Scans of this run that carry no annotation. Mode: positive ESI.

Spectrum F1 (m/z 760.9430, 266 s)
     mass    height
  524.289        54
  523.288       155
  522.285       578
  505.273        66
  504.273       238
  487.266        64
  486.266       229
  483.299        56
  482.291       146
  480.272        65
  466.286        99
  465.286       313
  464.282       999

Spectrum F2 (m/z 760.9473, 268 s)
     mass    height
  524.294        49
  523.283       145
  522.284       621
  505.279        80
  504.276       242
  487.267        56
  486.265       229
  483.295        46
  482.294       126
  480.275        59
  466.282        97
  465.286       284
  464.282       999

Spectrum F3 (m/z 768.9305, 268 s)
     mass    height
  522.284       124
  502.225        66
  486.263        41
  482.293        57
  466.289        98
  465.285       338
  464.281       999
  339.268        48
  208.061        54

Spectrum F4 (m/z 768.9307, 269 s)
     mass    height
  522.285        98
  504.274        40
  502.233        87
  482.295        73
  466.283        95
  465.284       260
  464.281       999
  339.268        58

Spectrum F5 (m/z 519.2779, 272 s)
     mass    height
  504.270       228
  503.235       106
  502.228       429
  487.263        56
  486.264       762
  481.277        40
  480.275        47
  466.289        90
  465.283       270
  464.281       999
  340.266        75
  339.267       205
  321.254        76
  302.138        67
  288.127        56
  262.109        42
  215.180       113
  208.062       125
  202.166        44
  201.164       241
  189.161        55
  175.145       101
  161.134        88
  149.130        49
  148.003       450
  147.110        40
  126.020       127

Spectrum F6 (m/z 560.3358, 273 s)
     mass    height
  466.286       131
  465.285       386
  464.283       999
  382.206        65
  357.197        43
  356.155        42
  342.177        56
  340.264        69
  339.267       258
  321.256        87
  314.136        60
  303.149        44
  302.134        72
  297.257        50
  288.132        75
  262.112        59
  243.197        52
  216.184        48
  215.177       231
  213.169        52
  208.063       257
  203.176        68
  202.166        50
  201.162       251
  189.161        62
  185.136        98
  177.129        70
  175.144        76
  161.131        89
  159.115        54
  149.131        69
  147.113       112
  126.021       152
  126.001        45
  121.098        44
  107.085        52

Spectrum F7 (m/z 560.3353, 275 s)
     mass    height
  466.285        81
  465.288       193
  464.279       999
  382.205        54
  340.257        76
  339.262       209
  322.266        40
  321.253        73
  316.164        41
  302.136        50
  300.127        61
  288.126        67
  229.157        47
  215.178       160
  213.164        45
  208.062       177
  201.164       277
  189.165        68
  187.140        41
  177.125        50
  175.148        92
  161.127        41
  149.131        63
  126.019       182
  121.095        47
  107.083        44

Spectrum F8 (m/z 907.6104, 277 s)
     mass    height
  483.302        41
  482.293       101
  466.282       102
  465.287       279
  464.283       999

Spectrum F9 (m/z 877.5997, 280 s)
     mass    height
  483.298        43
  482.297       112
  482.266        70
  466.281        82
  465.282       271
  464.281       999
  464.193        63
  339.271        44
  208.063        40

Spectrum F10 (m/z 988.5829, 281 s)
     mass    height
  501.307        64
  500.303       140
  483.294       105
  482.293       380
  480.257        52
  479.263       142
  478.263       564
  466.296        84
  465.284       287
  464.281       999

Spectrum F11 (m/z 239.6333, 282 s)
     mass    height
  227.144        61
  225.166        55
  217.147        71
  213.127        56
  209.124        56
  199.149       160
  189.158       138
  185.133       103
  183.102        68
  181.101        61
  177.128        73
  175.113       244
  173.132        57
  173.094       199
  172.117        73
  171.120       125
  163.113        89
  161.123        57
  161.098        90
  161.081        88
  157.103       145
  149.085        60
  147.120        68
  143.085       172
  135.080        59
  133.099       647
  133.062        87
  126.022       999
  119.085        67
  110.008        56
  109.103        73
  109.090        71
  108.011       185
  107.085        80
  107.072        75
  105.066        95

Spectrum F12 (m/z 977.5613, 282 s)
     mass    height
  482.293        53
  480.263       102
  479.262       277
  478.260       999
  466.275        52
  465.285       229
  464.282       813
  460.251        68
  353.246       111
  335.234        82

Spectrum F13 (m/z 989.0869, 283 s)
     mass    height
  523.288        48
  522.283        97
  501.305        52
  500.302       131
  484.297        55
  483.297       117
  482.292       429
  480.263        80
  479.267       220
  478.264       725
  466.285       143
  465.283       345
  464.282       999
  464.186        49

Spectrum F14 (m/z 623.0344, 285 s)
     mass    height
  623.031       947
  559.015        45
  558.019       347
  541.011       134
  540.006       999
  539.898        53
  494.005        42
  478.984        53
  477.991       440
  477.000        43
  475.995       268
  457.979        79
  455.989       210
  415.973       177
  413.978       118
  411.986        43
  393.970       234
  353.950        52
  351.960       107
  333.949        44
  331.954       114
  311.946        42
  289.942        97
  287.949        52
  274.931        50
  125.992        47

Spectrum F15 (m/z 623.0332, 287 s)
     mass    height
  623.033       919
  558.017       358
  541.007       146
  540.008       999
  478.986        41
  477.988       386
  475.991       250
  457.986        76
  455.988       186
  415.971       136
  413.976       147
  395.968        50
  393.971       238
  373.967        44
  353.957        41
  351.958        75
  333.948        54
  331.952       153
  329.953        47
  311.942        55
  291.933        47
  290.926        54
  289.944        72
  287.945        60
  269.935        50

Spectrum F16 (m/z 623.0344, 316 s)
     mass    height
  623.034       952
  559.017        60
  558.016       411
  541.009       146
  540.005       999
  478.978        76
  477.990       424
  475.992       282
  457.981        77
  455.988       270
  416.960        45
  415.970       189
  413.976       172
  411.981        44
  395.966        41
  393.969       272
  391.974        47
  373.971        70
  353.951        83
  352.941        45
  351.957       111
  349.960        41
  333.952        42
  331.953       127
  329.956        46
  289.941        96
  287.948        57
  274.933        52
  267.940        42
  245.935        43
  204.969        42

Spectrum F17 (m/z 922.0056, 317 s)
     mass    height
  922.015       999
  791.115        26
  789.980        40
  696.208        26
  677.995        21
  608.730        26
  554.853        20
  544.267        48
  464.263        26
  458.338        20
  441.347        20
  383.347        24
  339.254        27
  338.264        21
  337.259        34
  324.175        20
  295.097        21

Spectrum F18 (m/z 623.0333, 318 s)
     mass    height
  623.034       999
  559.021        41
  558.018       386
  541.010       132
  540.007       975
  478.989        47
  477.988       361
  475.994       228
  457.986        92
  455.985       216
  415.972       144
  413.978       137
  395.968        40
  393.969       262
  373.965        43
  353.949        55
  351.958       101
  333.946        41
  331.953       124
  329.959        68
  312.291        93
  309.951        45
  294.279        68
  289.942        61
  287.946        53
  247.932        40

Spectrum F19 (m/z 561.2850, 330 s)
     mass    height
  561.284       152
  528.318        88
  526.298        45
  442.346        40
  441.329       122
  160.949        61
  148.004       115
  142.936       999
  142.902        56

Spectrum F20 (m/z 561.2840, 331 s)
     mass    height
  561.283       171
  528.306        58
  441.327        69
  148.004       104
  144.933        58
  142.937       999

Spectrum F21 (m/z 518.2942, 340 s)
     mass    height
  518.292       109
  500.282        81
  486.272        86
  480.275        99
  465.299        92
  464.281       215
  459.344        86
  393.280        92
  375.268        82
  365.281       125
  337.255        76
  297.230       117
  279.206        85
  267.162       101
  255.210        74
  215.183       117
  211.150        80
  202.163        76
  201.159       149
  199.142        83
  185.129        84
  184.074       999
  175.146        95
  173.125       123
  163.146       114
  163.127       100
  161.134       122
  161.114        77
  159.110        84
  148.002       199
  145.098       119
  143.089        78
  135.114        84
  126.021       100
  126.008        88
  121.099        91

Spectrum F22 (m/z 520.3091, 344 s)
     mass    height
  502.300        69
  487.265        54
  486.270       101
  481.230       106
  395.292       176
  377.286        58
  367.298        81
  269.184        96
  259.210        60
  250.104        45
  227.145        49
  215.137        52
  208.061        43
  201.163        41
  201.126        52
  189.163        52
  187.144        46
  185.076        56
  184.072       999
  177.127        55
  175.145        48
  175.109        50
  173.130        51
  173.096        81
  161.098        46
  159.118        50
  149.130        42
  148.003       115
  145.104        52
  135.115        52
  131.084        41
  126.022       130
  124.998        44
  123.118        42
  121.102        68
  104.105       110

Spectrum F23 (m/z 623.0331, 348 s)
     mass    height
  623.032       948
  559.008        40
  558.011       284
  541.010       118
  540.006       999
  507.252        51
  478.966        41
  477.988       385
  475.991       215
  457.986        78
  455.988       195
  415.977       132
  413.975       123
  395.970        45
  393.970       189
  351.958        74
  333.949        56
  331.948       111
  291.939        45
  290.930        62
  289.943        70
  125.990        43

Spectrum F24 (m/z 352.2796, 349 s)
     mass    height
  352.280       999
  350.266       300
  318.285        52
  311.949        50
  296.260        54
  279.102        64
  247.926        55
  221.089        51
  209.115        48
  203.179        55
  195.111        87
  174.999        55
  171.122        48
  145.100        50
  131.087        57
  123.079       101
  108.044        72

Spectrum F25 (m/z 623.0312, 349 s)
     mass    height
  623.033       999
  559.025        48
  558.014       372
  541.007       108
  540.008       845
  478.978        46
  477.989       325
  475.995       226
  457.982       121
  455.986       176
  415.975       130
  413.976       183
  395.960        45
  393.970       179
  373.962        40
  353.956        62
  352.949        45
  351.960        99
  333.950        52
  331.950       132
  329.945        37
  309.949        46
  290.924        61
  289.938        59
  269.940        40
  125.989        44

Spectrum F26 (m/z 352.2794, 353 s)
     mass    height
  352.278       555
  350.261       999
  350.182        63
  330.109        42
  135.079        41

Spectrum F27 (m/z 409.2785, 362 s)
     mass    height
  409.280       719
  242.100       171
  241.096       999

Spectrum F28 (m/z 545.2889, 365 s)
     mass    height
  486.258        49
  485.259       239
  485.206        43
  339.288        60
  184.071        93
  144.932        68
  142.936       999
  104.105       178

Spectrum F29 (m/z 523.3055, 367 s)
     mass    height
  486.263        52
  444.355        50
  443.349       113
  426.337        84
  425.338       154
  407.327        62
  340.284        51
  339.289       222
  185.082        83
  184.073       999
  173.027        40
  155.006        47
  148.001        56
  125.001        51
  104.105       183

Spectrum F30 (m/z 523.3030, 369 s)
     mass    height
  486.268        91
  443.349       106
  426.341        52
  425.341       185
  407.323        76
  340.296        57
  339.287       172
  185.074       104
  184.072       999
  173.020        48
  155.012        52
  148.001       112
  104.105       148

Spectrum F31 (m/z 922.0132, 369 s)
     mass    height
  922.008       999
  790.966        50
  545.285        69
  517.335        49
  476.282        42
  425.338        51
  401.233        40
  341.975        45
  337.262        84
  318.286        39
  270.983        44
  184.077        83
  147.995        41
  134.062        48

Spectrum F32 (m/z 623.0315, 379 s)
     mass    height
  623.030       775
  559.018        49
  558.017       311
  541.010       100
  540.006       999
  539.860        45
  478.992        82
  477.988       408
  475.991       236
  457.977        59
  455.988       213
  416.965        41
  415.970       195
  413.971       168
  393.970       270
  391.972        54
  373.958        61
  371.969        57
  353.958        54
  352.946        40
  351.962       121
  333.954        62
  331.952       135
  329.949        49
  311.950        54
  291.940        68
  290.921        60
  289.943        86
  287.952        70
  245.942        40
  206.967        46
  125.991        52

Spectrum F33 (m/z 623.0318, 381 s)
     mass    height
  623.031       854
  559.023        41
  558.015       251
  540.997        94
  540.009       999
  477.990       387
  477.929        43
  475.991       233
  457.968        54
  455.990       166
  415.973       143
  413.976       129
  395.975        54
  395.956        59
  393.969       230
  353.953        53
  351.960       125
  333.958        49
  331.958       118
  329.960        49
  309.961        60
  292.920        48
  291.929        42
  290.933        61
  289.943        98
  287.942        53
  269.935        40
  248.982        64
  245.936        45
  204.972        54

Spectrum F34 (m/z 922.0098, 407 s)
     mass    height
  922.013       999
  688.432        61
  605.434        49
  467.289        64
  439.305        51
  323.019        52
  309.152        50
  304.922        51
  302.247       101
  302.150        56
  301.123       119
  265.264        63
  216.918        61
  212.927        63
  204.092        77
  184.073        73

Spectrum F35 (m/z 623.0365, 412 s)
     mass    height
  623.031       879
  559.024        69
  558.013       330
  541.009       127
  540.005       999
  539.868        41
  478.999        69
  478.959        52
  477.991       379
  475.993       230
  457.985        72
  455.985       167
  415.968       163
  413.978       152
  393.973       306
  373.957        44
  353.959        73
  352.944        66
  351.962       122
  333.943        42
  331.953       163
  291.938        65
  290.923        50
  289.944        65
  287.951        55
  269.933        51
  267.945        55
  247.939        42
  208.968        48
  165.090        68
  125.988        53

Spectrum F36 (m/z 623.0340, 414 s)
     mass    height
  623.029       888
  558.019       342
  541.011       118
  540.010       999
  478.986        69
  477.992       508
  477.897        42
  475.990       297
  457.987        78
  455.981       177
  416.955        50
  415.969       139
  414.961        52
  413.970       203
  411.983        41
  393.967       202
  391.972        76
  373.966        59
  371.963        43
  354.942        47
  351.961        77
  333.941        47
  332.930        42
  331.956       118
  329.964        42
  291.940        51
  289.934        61
  286.933        45
  269.938        40

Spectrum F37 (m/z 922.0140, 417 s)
     mass    height
  922.013       999
  861.435        57
  808.577        62
  643.992        60
  638.249        66
  598.576        55
  403.300        59
  302.243       172
  301.143       102
  232.083        61
  211.139        70
  189.116        66
  184.069       127

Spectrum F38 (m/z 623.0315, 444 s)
     mass    height
  623.032       942
  559.012        44
  558.014       323
  541.007       123
  540.005       999
  478.987        68
  477.987       530
  475.994       263
  457.980        57
  455.985       200
  416.967        43
  415.977       158
  413.984        84
  411.986        40
  395.949        50
  393.972       277
  371.971        48
  353.954        85
  352.940        53
  351.960       127
  333.947       113
  331.950       171
  329.947        44
  311.943        60
  291.938        73
  290.920        43
  289.950        47
  287.947        60
  274.923        45
  269.938        46
  267.943        60
  246.915        49
  184.073        43
  125.990        74

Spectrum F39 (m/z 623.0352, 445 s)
     mass    height
  623.036       803
  558.014       294
  541.015        92
  540.009       999
  478.972        43
  477.990       458
  477.936        83
  475.992       215
  457.989        96
  455.987       222
  415.975       186
  414.964        48
  413.970       129
  393.971       273
  353.955        68
  351.961        88
  333.949        42
  331.954       107
  329.954        70
  291.928        59
  290.922        51
  289.936        60
  269.935        74
  168.004        40

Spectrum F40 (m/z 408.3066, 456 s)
     mass    height
  406.343        75
  393.273        56
  371.248        55
  340.226        85
  320.165        54
  265.271        64
  264.269       323
  250.171        99
  185.084        80
  184.071       999
  135.000        96
  124.996       132

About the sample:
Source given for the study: animalia
Instrument: maXis
Preparation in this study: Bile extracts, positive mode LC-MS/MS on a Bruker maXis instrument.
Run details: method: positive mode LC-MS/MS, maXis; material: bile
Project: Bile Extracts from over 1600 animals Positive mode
